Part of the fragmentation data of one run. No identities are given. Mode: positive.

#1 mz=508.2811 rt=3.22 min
Peak mz rel_int
1 365.2191 37
2 338.2273 14
3 337.2255 100
4 261.1280 15
5 252.1372 33
6 245.1362 24
7 244.1689 65
8 240.1742 19
9 233.1328 27
10 230.1612 24
11 229.1586 94
12 226.1578 14
13 217.1369 45
14 183.1517 42
15 155.0856 49
16 147.1159 17
17 136.0800 62
18 120.0835 20

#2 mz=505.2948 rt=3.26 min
Peak mz rel_int
1 365.2216 39
2 338.2259 14
3 337.2261 100
4 304.6987 12
5 261.1267 13
6 252.1353 31
7 245.1337 20
8 244.1690 76
9 240.1743 20
10 233.1323 17
11 229.1577 29
12 226.1580 21
13 217.1367 50
14 183.1515 38
15 155.0855 46
16 147.1152 13
17 136.0797 41
18 120.0843 18

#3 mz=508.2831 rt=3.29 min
Peak mz rel_int
1 484.2936 10
2 365.2216 36
3 338.2303 15
4 337.2269 100
5 304.6989 8
6 261.1284 15
7 252.1364 33
8 245.1433 13
9 244.1696 78
10 240.1748 19
11 233.1322 24
12 226.1582 17
13 217.1371 52
14 183.1527 32
15 155.0850 42
16 147.1167 9
17 136.0792 33
18 120.0849 15

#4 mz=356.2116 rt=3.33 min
Peak mz rel_int
1 324.2194 9
2 245.1541 8
3 242.1427 7
4 228.1281 12
5 217.1322 20
6 216.1272 100
7 203.1172 7
8 202.1107 65
9 197.1300 6
10 183.1505 6
11 176.0951 7
12 159.0672 30
13 145.0532 26
14 143.0966 19
15 123.1202 18
16 115.0424 12
17 102.0938 16
18 99.0450 6

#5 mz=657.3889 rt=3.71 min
Peak mz rel_int
1 361.2012 20
2 360.1957 100
3 264.1460 9
4 263.1433 69
5 229.1526 4
6 227.1077 6
7 226.1544 9
8 199.1480 7
9 197.1322 6
10 183.1518 5
11 171.1537 6

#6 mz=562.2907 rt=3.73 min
Peak mz rel_int
1 536.2908 18
2 389.2228 12
3 373.2294 11
4 371.2120 7
5 326.1790 12
6 264.1495 14
7 263.1436 100
8 261.1291 7
9 247.1463 8
10 245.1347 7
11 226.1601 32
12 217.1353 15
13 209.0990 8
14 197.1334 8
15 181.1040 7
16 169.1349 9
17 129.1051 11
18 120.0861 23

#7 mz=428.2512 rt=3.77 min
Peak mz rel_int
1 398.2506 11
2 397.2462 46
3 379.2400 7
4 369.2510 15
5 360.1938 8
6 299.1810 16
7 298.1805 100
8 297.2006 11
9 296.1992 45
10 284.6857 9
11 280.1692 18
12 279.1718 7
13 263.1427 45
14 236.1414 9
15 199.1123 46
16 197.1305 43
17 171.1154 20
18 169.1367 31

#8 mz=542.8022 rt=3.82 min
Peak mz rel_int
1 397.2435 10
2 361.1999 10
3 360.1953 51
4 341.1887 10
5 331.1665 11
6 298.1829 8
7 297.2048 5
8 296.1985 18
9 264.1464 11
10 263.1425 100
11 230.1169 22
12 226.1584 7
13 217.1383 5
14 199.1185 6
15 197.1303 21
16 181.1040 5
17 169.1349 16
18 129.1040 8

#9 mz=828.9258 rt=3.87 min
Peak mz rel_int
1 673.3423 12
2 645.3485 6
3 531.2575 7
4 526.2715 12
5 436.2537 7
6 434.2061 24
7 406.2105 8
8 395.2324 12
9 342.1879 18
10 341.1860 100
11 323.1751 11
12 306.1475 6
13 245.1354 9
14 244.1337 44
15 226.1231 24
16 209.0969 8
17 198.1286 6
18 115.0898 6

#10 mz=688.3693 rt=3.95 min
Peak mz rel_int
1 573.3127 11
2 438.2084 20
3 437.2026 50
4 410.2259 14
5 409.2068 57
6 391.1959 9
7 339.1423 12
8 338.1347 100
9 336.2014 7
10 310.1367 9
11 302.1521 8
12 292.1326 10
13 241.0833 9
14 197.1302 22
15 169.1364 98
16 155.0838 9
17 120.0828 7
18 116.0746 10

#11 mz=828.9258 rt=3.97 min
Peak mz rel_int
1 673.3363 11
2 645.3436 5
3 531.2545 8
4 526.2687 11
5 436.2534 7
6 434.2047 21
7 406.2113 9
8 395.2282 11
9 342.1853 20
10 341.1844 100
11 323.1737 11
12 296.1606 5
13 263.1407 6
14 245.1338 6
15 244.1316 47
16 226.1219 21
17 209.0954 12
18 115.0888 10

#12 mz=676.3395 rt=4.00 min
Peak mz rel_int
1 389.2214 9
2 376.1696 14
3 371.2035 5
4 326.1742 9
5 264.1445 11
6 263.1416 100
7 245.1303 7
8 229.1057 6
9 226.1582 25
10 217.1356 14
11 209.0964 8
12 201.1104 7
13 197.1290 7
14 181.1005 8
15 166.0879 5
16 129.1053 5
17 120.0840 9
18 104.0547 6

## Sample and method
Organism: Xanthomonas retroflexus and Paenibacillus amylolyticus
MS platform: microTOF LC
Study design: Two co-isolated soil bacteria, Xanthomonas retroflexus and Paenibacillus amylolyticus, were spotted on agar alone or side by side. Agar plugs across the colonies and the interaction zone were extracted and analysed by LC-MS/MS metabolomics at 24 and 48 hours to see how the interaction changes the local chemistry.
Sample: extract: pooled methanol, butanol and ethyl acetate; treatment: co-culture interaction zone; time: 24 h; medium: 50% tryptic soy agar
Data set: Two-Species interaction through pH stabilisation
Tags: Metabolomics, Bacteria
